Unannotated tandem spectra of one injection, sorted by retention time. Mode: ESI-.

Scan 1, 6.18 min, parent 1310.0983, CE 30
(1058.563,6),(885.207,5),(744.550,34),(313.229,6),(304.252,26)
(291.911,5),(283.264,31),(281.249,100),(269.750,5),(262.732,6)
(81.999,5)

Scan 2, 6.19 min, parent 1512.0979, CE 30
(1187.985,6),(964.358,6),(744.558,31),(711.016,6),(614.126,6)
(444.769,5),(379.079,5),(319.588,6),(304.238,27),(283.264,34)
(281.248,100),(228.163,5),(136.421,5),(127.567,5),(106.907,7)
(100.952,5)

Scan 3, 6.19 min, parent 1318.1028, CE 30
(1201.005,19),(912.012,16),(752.558,36),(710.703,19),(333.281,100)
(304.235,42),(207.170,15)

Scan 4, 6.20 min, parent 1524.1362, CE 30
(778.576,38),(744.554,15),(665.108,9),(363.483,8),(340.018,10)
(333.280,93),(309.279,10),(304.248,52),(283.265,32),(281.248,100)
(170.739,7),(112.028,7),(111.235,8),(100.113,8),(78.957,8)

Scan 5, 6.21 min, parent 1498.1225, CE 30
(752.562,48),(744.556,34),(710.748,6),(488.415,4),(436.283,7)
(333.324,6),(333.280,100),(304.240,15),(283.264,24),(281.248,86)

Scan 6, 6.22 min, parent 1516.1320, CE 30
(1466.919,7),(770.569,12),(744.558,11),(712.224,7),(621.840,6)
(596.706,6),(309.281,25),(304.242,31),(283.266,8),(281.247,100)
(245.117,5),(232.654,6),(198.181,7),(186.887,6),(141.355,5)
(129.150,7),(112.372,6),(80.749,6)

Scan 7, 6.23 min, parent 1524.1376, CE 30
(778.575,49),(768.059,12),(744.549,19),(634.851,11),(359.298,12)
(333.281,96),(304.275,14),(304.240,58),(283.266,23),(281.248,100)
(267.005,13),(198.344,10),(180.334,11),(143.491,10),(87.946,12)

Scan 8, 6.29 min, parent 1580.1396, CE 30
(1025.832,5),(778.567,38),(710.789,7),(464.316,9),(331.300,6)
(331.264,100),(304.225,9),(284.315,5),(188.589,5),(168.230,5)
(167.973,4),(167.184,5),(156.306,5),(110.525,5),(101.260,5)
(100.689,5),(89.524,5),(86.295,4)

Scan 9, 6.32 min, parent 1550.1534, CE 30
(778.579,63),(770.563,26),(555.563,17),(383.968,17),(331.264,100)
(307.264,100),(304.262,65),(283.267,17),(124.124,15),(103.341,18)
(100.324,15)

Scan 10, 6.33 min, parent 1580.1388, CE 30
(995.133,4),(778.577,34),(712.511,6),(464.318,5),(331.265,100)
(304.240,19)

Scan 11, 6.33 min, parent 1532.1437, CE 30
(778.579,33),(710.762,20),(464.319,18),(339.175,17),(331.264,85)
(305.249,100),(304.266,35),(304.226,27),(167.904,15),(124.797,15)
(96.778,15),(80.605,16)

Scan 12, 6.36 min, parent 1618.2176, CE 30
(779.579,15),(778.579,15),(651.380,13),(342.597,12),(332.266,22)
(331.263,100),(304.236,46),(199.318,12),(133.796,12)

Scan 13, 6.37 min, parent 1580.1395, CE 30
(778.570,38),(712.935,19),(487.144,12),(381.502,10),(331.264,100)
(304.268,38),(304.226,25),(293.060,11),(277.603,10),(222.449,10)
(213.984,10),(130.517,9),(110.835,9)

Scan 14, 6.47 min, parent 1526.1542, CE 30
(796.581,45),(728.559,32),(711.932,16),(711.796,14),(352.978,9)
(333.280,100),(304.237,42),(283.266,46),(281.250,76),(278.854,11)
(237.349,11)

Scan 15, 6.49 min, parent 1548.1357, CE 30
(1490.428,14),(888.412,13),(855.231,15),(747.801,14),(728.568,26)
(710.800,19),(365.409,15),(333.281,71),(330.443,15),(304.268,16)
(304.235,40),(283.264,25),(281.248,100)

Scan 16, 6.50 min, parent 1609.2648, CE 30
(1071.200,7),(797.590,31),(796.587,25),(713.306,14),(343.698,8)
(341.654,7),(334.283,32),(333.279,100),(304.252,36),(284.268,12)
(283.265,48),(269.568,6),(232.760,6),(154.177,6),(104.612,6)
(80.055,7)

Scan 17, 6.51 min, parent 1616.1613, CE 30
(1461.211,20),(518.673,18),(333.280,100),(304.253,68),(283.264,24)
(195.276,17),(85.437,16),(78.958,14)

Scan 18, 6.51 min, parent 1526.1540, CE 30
(1406.945,12),(1214.207,10),(796.583,45),(728.557,36),(712.561,11)
(333.281,100),(304.257,42),(283.265,42),(281.249,89),(243.106,8)
(196.565,8),(186.924,8),(167.622,9),(126.360,8)

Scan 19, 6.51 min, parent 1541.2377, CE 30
(728.563,43),(710.797,5),(316.332,5),(304.267,6),(304.232,19)
(285.340,5),(281.249,100),(271.167,5),(244.339,5),(201.885,5)
(153.260,5),(100.599,4),(84.601,5),(80.142,4),(78.957,6)

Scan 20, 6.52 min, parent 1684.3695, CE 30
(883.608,7),(878.309,8),(798.658,82),(797.655,100),(760.418,6)
(710.865,11),(633.440,7),(632.260,6),(339.431,6),(327.300,8)
(304.254,30),(191.257,6),(168.042,74),(152.067,8),(106.884,6)
(78.958,85),(77.744,6)

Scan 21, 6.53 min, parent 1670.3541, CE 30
(798.656,91),(797.654,100),(304.232,32),(183.906,7),(168.042,45)
(139.887,7),(129.386,7),(107.916,7),(78.958,59),(77.886,7)
(75.247,7)

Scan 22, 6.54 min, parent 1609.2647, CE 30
(1503.273,4),(1425.816,4),(797.580,25),(796.593,34),(713.212,6)
(480.314,4),(334.282,31),(333.280,100),(304.243,20),(284.269,8)
(283.265,41)

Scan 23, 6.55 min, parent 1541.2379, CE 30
(740.358,9),(728.562,38),(713.672,11),(548.671,9),(442.962,8)
(309.277,12),(307.572,9),(304.228,38),(281.249,100),(91.502,9)
(78.958,15)

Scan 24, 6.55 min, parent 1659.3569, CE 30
(1328.087,26),(1025.145,22),(848.105,22),(798.652,76),(797.656,89)
(772.641,46),(771.638,79),(735.132,22),(710.820,33),(517.925,20)
(304.259,75),(251.360,22),(168.042,83),(147.259,25),(141.842,20)
(98.931,21),(78.958,100),(77.780,19)

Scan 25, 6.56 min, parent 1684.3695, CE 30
(798.660,90),(797.656,100),(304.251,14),(168.042,53),(78.958,65)

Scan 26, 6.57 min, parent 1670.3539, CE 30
(1159.731,5),(1073.237,5),(798.660,98),(797.658,100),(713.637,9)
(304.243,26),(175.924,4),(168.042,46),(144.367,4),(110.192,4)
(105.966,5),(78.958,44),(75.687,4)

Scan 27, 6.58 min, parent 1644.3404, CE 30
(952.262,20),(903.804,20),(798.654,30),(797.655,26),(772.646,25)
(771.632,32),(713.545,27),(471.082,18),(304.250,100),(294.134,25)
(294.097,18),(230.722,19),(168.042,40),(154.092,20),(152.121,19)
(137.773,17),(123.080,18),(78.958,60)

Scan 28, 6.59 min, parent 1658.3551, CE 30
(893.336,16),(798.656,67),(797.652,67),(772.641,86),(771.631,96)
(713.711,14),(713.554,18),(304.235,76),(267.843,16),(175.427,18)
(168.042,89),(144.042,12),(129.871,14),(120.282,15),(105.251,12)
(79.129,14),(78.958,100)

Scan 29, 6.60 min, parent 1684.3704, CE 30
(798.657,81),(797.657,100),(732.778,5),(710.773,5),(334.372,4)
(304.239,22),(168.042,55),(101.150,4),(78.958,63)

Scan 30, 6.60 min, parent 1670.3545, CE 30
(1398.986,22),(798.656,83),(797.660,100),(713.627,25),(611.876,15)
(304.233,78),(168.042,62),(163.904,15),(113.240,16),(81.614,15)
(78.958,92)

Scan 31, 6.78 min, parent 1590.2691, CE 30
(886.739,9),(781.604,19),(780.592,41),(710.803,14),(597.070,10)
(497.406,11),(464.316,13),(460.835,10),(334.285,40),(333.280,100)
(304.254,48),(95.920,10),(93.145,8),(71.468,10)

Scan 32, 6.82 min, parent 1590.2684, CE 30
(781.593,27),(780.597,31),(710.774,5),(464.315,7),(334.284,34)
(333.280,100),(304.261,15),(204.014,4)

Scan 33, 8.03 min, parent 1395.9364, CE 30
(711.598,4),(711.066,5),(669.457,8),(643.433,6),(473.121,4)
(415.226,7),(389.210,5),(304.270,8),(304.229,11),(279.233,100)
(253.217,56),(227.202,6),(152.995,46),(78.958,33)

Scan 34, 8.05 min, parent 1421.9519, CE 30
(1421.943,5),(711.124,4),(695.463,6),(669.453,5),(415.227,13)
(304.264,10),(304.224,6),(279.233,100),(253.218,26),(152.994,33)
(78.958,33)

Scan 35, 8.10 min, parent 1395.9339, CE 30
(304.236,68),(279.233,100),(253.219,49),(231.804,17),(194.865,15)
(152.995,86),(139.058,15),(83.901,17),(78.958,32)

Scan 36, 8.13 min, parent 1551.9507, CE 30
(712.572,15),(304.263,41),(279.233,100),(278.767,15),(240.410,12)
(197.938,14),(152.995,11),(116.988,11),(95.191,11),(93.112,10)
(88.544,14),(86.267,12)

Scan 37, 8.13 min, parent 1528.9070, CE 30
(737.177,23),(306.585,19),(304.250,100),(279.233,80),(123.182,19)
(114.676,18),(97.074,20),(74.276,19)

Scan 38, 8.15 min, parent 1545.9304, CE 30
(1131.961,27),(943.009,24),(710.849,27),(640.798,23),(612.751,23)
(344.943,30),(304.239,100),(279.234,30),(196.060,22),(174.429,21)
(135.765,22),(117.103,20),(113.163,22)

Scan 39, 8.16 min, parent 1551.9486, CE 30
(1469.931,12),(451.552,9),(369.125,12),(367.720,10),(304.269,10)
(304.234,29),(279.234,100),(228.429,10),(216.441,11),(191.588,12)
(82.602,8)

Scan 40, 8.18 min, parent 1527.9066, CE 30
(1097.139,16),(1061.267,17),(1019.853,18),(989.709,20),(922.347,16)
(662.874,17),(307.963,16),(304.228,30),(279.234,100),(200.585,15)
(142.483,14),(110.844,14),(91.558,14)

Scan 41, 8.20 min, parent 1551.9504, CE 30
(1469.948,13),(710.815,10),(409.751,10),(393.556,9),(329.921,10)
(304.248,45),(302.630,9),(279.234,100),(233.162,10),(214.159,10)
(152.995,15),(149.745,9),(120.386,9)

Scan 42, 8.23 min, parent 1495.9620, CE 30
(626.849,6),(475.937,6),(305.249,27),(304.234,27),(279.233,100)
(152.995,30),(78.958,7)

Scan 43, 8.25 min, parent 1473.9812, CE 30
(1473.990,5),(721.485,8),(695.470,9),(433.236,5),(415.226,13)
(305.249,23),(279.233,100),(152.995,38),(78.958,30)

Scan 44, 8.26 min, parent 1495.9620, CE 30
(1495.950,17),(415.224,6),(305.248,21),(304.242,17),(279.233,100)
(152.995,23),(78.958,6)

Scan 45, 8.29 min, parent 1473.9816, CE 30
(1473.983,6),(721.484,11),(695.467,9),(433.235,7),(415.226,14)
(305.249,21),(279.233,100),(152.995,37),(78.958,27)

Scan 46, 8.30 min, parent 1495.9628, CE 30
(1495.945,17),(853.441,6),(712.094,7),(415.228,7),(305.247,23)
(304.260,14),(304.222,6),(279.265,6),(279.233,100),(152.995,18)

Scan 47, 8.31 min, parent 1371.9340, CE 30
(1329.883,15),(772.650,12),(710.876,14),(304.246,67),(281.249,16)
(279.233,20),(253.217,100),(227.201,15),(204.928,12),(188.138,11)
(180.887,11),(152.995,52),(78.958,11)

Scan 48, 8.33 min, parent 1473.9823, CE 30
(1473.975,6),(721.485,9),(695.468,12),(415.225,12),(305.248,21)
(304.263,9),(279.233,100),(152.995,32),(78.958,24)

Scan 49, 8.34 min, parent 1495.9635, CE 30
(1057.459,17),(712.260,22),(449.188,16),(411.978,16),(304.243,80)
(279.233,100),(96.115,12),(88.864,13),(85.970,13)

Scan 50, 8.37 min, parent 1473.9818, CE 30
(1136.733,6),(721.482,7),(700.491,4),(433.234,5),(416.473,5)
(415.226,10),(395.793,5),(333.205,5),(304.260,23),(281.249,17)
(279.264,5),(279.233,100),(152.995,47),(110.087,4),(104.087,4)
(103.006,4),(78.958,29)

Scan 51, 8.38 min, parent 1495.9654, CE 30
(1261.738,12),(932.194,11),(926.531,11),(827.247,13),(710.936,14)
(449.743,12),(414.446,11),(310.177,12),(304.263,24),(304.223,20)
(303.232,13),(292.969,11),(279.232,100),(160.039,11),(152.994,14)
(78.957,11)

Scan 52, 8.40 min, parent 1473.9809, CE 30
(697.485,8),(433.237,7),(415.226,13),(304.241,9),(303.234,15)
(281.249,24),(279.233,100),(152.995,51),(78.958,32)

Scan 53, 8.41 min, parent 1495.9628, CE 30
(1495.960,13),(712.299,16),(712.166,12),(470.657,13),(304.251,56)
(284.851,11),(281.249,37),(279.232,100),(152.995,53),(78.081,8)

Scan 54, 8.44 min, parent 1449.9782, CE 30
(1449.964,7),(697.473,6),(695.462,7),(415.226,13),(304.229,7)
(281.249,22),(279.233,100),(152.995,38),(78.958,33)

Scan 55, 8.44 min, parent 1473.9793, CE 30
(719.462,8),(697.479,8),(415.227,15),(304.255,7),(303.234,6)
(281.249,22),(279.233,100),(152.995,43),(78.958,29)

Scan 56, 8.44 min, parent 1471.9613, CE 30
(1471.955,12),(1010.380,6),(878.231,7),(415.225,10),(304.272,10)
(304.236,22),(281.248,22),(279.232,100),(152.995,33),(114.941,6)

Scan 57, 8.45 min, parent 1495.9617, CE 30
(823.202,12),(711.119,16),(710.956,15),(559.457,15),(304.233,50)
(303.233,16),(281.249,25),(279.233,100),(152.995,23),(95.102,13)
(92.120,13)

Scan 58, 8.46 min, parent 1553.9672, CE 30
(941.064,27),(710.895,27),(403.103,26),(304.244,100),(288.422,27)
(279.233,53),(238.737,27),(180.602,28),(171.932,22),(169.354,23)
(123.837,22),(102.978,21),(81.496,21),(76.257,21)

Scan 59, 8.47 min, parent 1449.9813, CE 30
(1449.983,9),(697.482,12),(695.467,11),(433.237,6),(415.226,16)
(281.249,21),(279.233,100),(152.995,39),(78.958,27)

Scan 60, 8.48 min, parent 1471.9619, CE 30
(1471.954,16),(855.452,5),(853.441,5),(415.225,10),(281.249,26)
(279.233,100),(254.944,4),(152.995,22),(78.958,10)

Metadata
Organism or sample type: Homo sapiens
Instrument: Thermo Q Exactive HF hybrid Orbitrap
Time: 12 days
Genotype: HADHA mutant
Material: iPSC-derived cardiomyocytes
Treatment: fatty acid supplementation
Mass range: highmz
Method: reversed phase C18, negative mode
Data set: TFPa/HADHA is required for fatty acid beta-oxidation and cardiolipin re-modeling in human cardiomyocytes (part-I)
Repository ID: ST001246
